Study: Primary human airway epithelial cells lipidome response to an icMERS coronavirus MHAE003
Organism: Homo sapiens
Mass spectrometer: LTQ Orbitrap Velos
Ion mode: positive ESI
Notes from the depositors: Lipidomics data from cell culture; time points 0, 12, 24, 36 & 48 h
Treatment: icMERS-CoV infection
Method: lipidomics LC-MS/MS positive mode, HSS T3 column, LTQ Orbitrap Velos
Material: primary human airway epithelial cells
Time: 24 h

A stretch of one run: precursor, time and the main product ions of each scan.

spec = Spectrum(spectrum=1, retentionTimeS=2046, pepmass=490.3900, masses=[473.514, 472.676, 273.233, 455.475, 305.272, 434.397, 471.695, 431.507, 329.405, 445.511, 378.361, 151.175, 460.738, 427.473], heights=[999, 269, 192, 80, 76, 64, 55, 39, 39, 35, 27, 27, 23, 22])

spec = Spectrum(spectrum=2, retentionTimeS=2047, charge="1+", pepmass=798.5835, masses=[780.760, 739.780, 613.812, 657.816, 764.794, 781.821, 740.883, 686.778, 650.613, 762.615, 763.476, 532.510, 184.066, 712.888], heights=[999, 435, 306, 266, 201, 199, 198, 186, 184, 158, 130, 123, 121, 114])

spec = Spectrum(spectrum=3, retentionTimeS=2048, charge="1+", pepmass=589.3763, masses=[530.431, 477.377, 435.379, 140.144, 526.394, 531.433, 574.472, 504.443, 286.161, 435.235, 348.340, 372.942, 430.394, 325.085], heights=[999, 450, 305, 241, 227, 221, 160, 137, 126, 122, 121, 112, 112, 106])

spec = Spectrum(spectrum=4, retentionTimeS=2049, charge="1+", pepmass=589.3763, masses=[571.774, 530.633, 529.610, 570.719, 544.593, 531.652, 477.574, 526.608, 553.518, 528.711, 533.593, 515.710, 572.764, 545.709], heights=[999, 553, 387, 287, 259, 255, 252, 241, 194, 143, 128, 118, 93, 89])

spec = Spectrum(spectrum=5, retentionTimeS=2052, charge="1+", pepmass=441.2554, masses=[385.392, 395.482, 422.732, 315.307, 329.344, 383.437], heights=[999, 231, 77, 42, 29, 21])

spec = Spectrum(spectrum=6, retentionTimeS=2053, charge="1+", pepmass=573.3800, masses=[555.533, 554.717, 517.422, 531.548, 515.502, 513.501, 516.563, 556.646, 459.490], heights=[999, 122, 103, 68, 64, 27, 26, 24, 23])

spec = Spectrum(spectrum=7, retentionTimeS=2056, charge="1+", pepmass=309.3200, masses=[97.122, 109.146, 71.042, 267.286, 81.091, 165.211, 172.997, 185.239, 127.140, 266.278, 247.260, 211.179, 301.369, 283.024], heights=[999, 897, 440, 408, 381, 330, 146, 130, 128, 127, 112, 85, 80, 80])

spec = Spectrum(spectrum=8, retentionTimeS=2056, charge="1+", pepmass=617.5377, masses=[530.431, 363.169, 599.504, 95.085, 292.203, 476.185, 596.192], heights=[999, 35, 34, 30, 23, 23, 21])

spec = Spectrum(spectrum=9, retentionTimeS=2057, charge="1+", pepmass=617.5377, masses=[530.645, 599.606, 559.726, 600.639, 475.515, 557.581, 573.753, 572.643, 561.516, 581.846, 585.640, 504.661, 477.660, 532.745], heights=[999, 430, 89, 83, 73, 72, 69, 68, 67, 59, 41, 40, 29, 29])

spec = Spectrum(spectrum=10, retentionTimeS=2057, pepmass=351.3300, masses=[333.412, 321.383, 207.236, 165.189, 267.290, 239.267, 249.313, 225.263, 253.299, 295.329, 221.230, 151.148, 281.304, 109.088], heights=[999, 369, 142, 125, 123, 91, 90, 88, 86, 85, 84, 81, 76, 74])

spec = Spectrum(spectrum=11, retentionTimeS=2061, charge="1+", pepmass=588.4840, masses=[530.431, 487.297, 431.236, 543.360, 464.027, 292.051, 134.146, 128.158, 408.354, 118.100, 236.273], heights=[999, 297, 199, 113, 60, 56, 53, 53, 51, 50, 49])

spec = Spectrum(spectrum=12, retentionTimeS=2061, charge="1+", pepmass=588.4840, masses=[543.488, 570.610, 530.661, 528.600, 571.595, 476.670, 475.519, 500.784, 531.665, 527.807, 569.660, 544.670, 532.608, 525.584], heights=[999, 396, 353, 93, 85, 82, 76, 55, 55, 51, 49, 48, 48, 46])

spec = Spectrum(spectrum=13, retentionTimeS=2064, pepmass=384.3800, masses=[367.446, 337.345, 335.698, 111.122, 329.386, 364.809, 368.421, 311.311, 238.265, 128.165, 343.351, 347.917, 256.959, 189.215], heights=[999, 222, 83, 63, 56, 51, 50, 43, 41, 40, 37, 34, 33, 32])

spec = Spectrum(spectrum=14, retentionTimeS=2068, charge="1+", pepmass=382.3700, masses=[355.154, 365.409, 363.438, 347.413, 325.338, 259.317, 103.091], heights=[999, 218, 153, 114, 63, 28, 20])

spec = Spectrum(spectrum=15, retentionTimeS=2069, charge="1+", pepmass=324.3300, masses=[282.354, 279.236, 138.165, 212.135, 226.243, 267.269, 180.143, 280.303, 196.196, 140.059, 255.294, 113.144, 183.187, 295.250], heights=[999, 468, 108, 105, 94, 92, 90, 90, 67, 61, 59, 55, 52, 52])

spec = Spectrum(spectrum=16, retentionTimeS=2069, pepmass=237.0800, masses=[195.036, 116.968, 237.083, 134.979, 152.989], heights=[999, 522, 138, 75, 22])

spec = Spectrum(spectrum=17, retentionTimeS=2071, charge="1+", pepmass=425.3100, masses=[369.396, 140.174, 341.420, 155.196, 313.327, 350.828, 123.150, 349.671, 323.364, 367.698, 365.452, 185.231], heights=[999, 357, 229, 222, 88, 59, 55, 36, 36, 23, 23, 21])

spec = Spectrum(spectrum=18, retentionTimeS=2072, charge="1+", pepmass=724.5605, masses=[630.529, 195.036, 184.074, 116.968, 518.404, 604.537, 120.966, 227.199, 255.120, 106.915, 185.076, 199.170, 472.315, 564.735], heights=[999, 544, 270, 175, 170, 134, 71, 62, 54, 51, 47, 47, 46, 45])

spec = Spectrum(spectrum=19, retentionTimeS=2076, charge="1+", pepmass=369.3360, masses=[85.081, 243.174, 285.334, 313.293, 149.081, 339.421, 309.387, 327.400, 257.281, 312.390, 244.127, 323.861, 280.904, 284.310], heights=[999, 953, 611, 396, 340, 298, 164, 129, 82, 66, 47, 44, 39, 38])

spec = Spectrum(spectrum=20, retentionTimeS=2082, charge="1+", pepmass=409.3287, masses=[353.418, 123.137, 349.252, 354.361, 137.122, 185.215], heights=[999, 106, 51, 27, 25, 20])

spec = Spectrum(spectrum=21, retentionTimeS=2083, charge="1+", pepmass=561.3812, masses=[543.634, 542.682, 516.563, 503.682, 501.567, 505.557, 544.526, 525.697, 517.563, 448.660, 529.646, 487.544, 447.681, 502.538], heights=[999, 410, 322, 272, 244, 193, 113, 113, 99, 98, 80, 76, 55, 54])

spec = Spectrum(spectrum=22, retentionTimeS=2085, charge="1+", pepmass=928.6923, masses=[227.225, 227.943, 911.948, 359.361, 271.272, 910.876], heights=[999, 113, 95, 70, 42, 25])

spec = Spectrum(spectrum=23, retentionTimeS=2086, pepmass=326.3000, masses=[125.142, 83.117, 250.272, 182.867], heights=[999, 970, 336, 187])

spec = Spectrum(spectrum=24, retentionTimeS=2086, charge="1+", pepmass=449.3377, masses=[393.430, 403.660, 123.155, 376.411, 417.698, 433.369, 394.146, 348.752, 325.290, 353.752], heights=[999, 350, 291, 210, 184, 137, 112, 98, 98, 87])

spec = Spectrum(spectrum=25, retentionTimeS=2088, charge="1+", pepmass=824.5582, masses=[806.676, 639.808, 765.715, 807.545, 737.813, 766.936, 761.740, 764.715, 782.110, 789.741, 683.782, 788.769, 701.868, 652.676], heights=[999, 406, 312, 307, 165, 165, 146, 127, 122, 121, 116, 111, 110, 106])

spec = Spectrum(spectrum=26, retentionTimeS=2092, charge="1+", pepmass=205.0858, masses=[148.196, 121.160, 145.168, 164.178, 146.841, 159.150, 149.833, 95.119, 105.129, 133.172, 142.173, 136.002], heights=[999, 652, 605, 489, 443, 414, 308, 201, 199, 173, 140, 78])

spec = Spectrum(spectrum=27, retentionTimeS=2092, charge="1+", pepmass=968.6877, masses=[227.201, 283.263, 171.138, 111.044], heights=[999, 145, 142, 23])

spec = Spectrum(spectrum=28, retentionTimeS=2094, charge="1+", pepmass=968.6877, masses=[227.279, 951.428, 952.045], heights=[999, 116, 115])

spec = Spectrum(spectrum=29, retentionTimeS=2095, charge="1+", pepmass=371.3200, masses=[259.324, 329.382, 241.260, 147.107, 129.083, 352.678, 287.344, 260.075, 147.922, 326.396], heights=[999, 425, 314, 218, 202, 46, 42, 34, 27, 21])

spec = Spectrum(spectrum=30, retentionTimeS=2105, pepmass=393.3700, masses=[375.417, 376.354, 335.405, 281.257, 357.439, 333.410, 109.142, 151.116, 123.157, 165.174, 193.202, 149.037, 179.180, 365.376], heights=[999, 793, 558, 113, 101, 81, 76, 73, 64, 52, 48, 44, 38, 36])
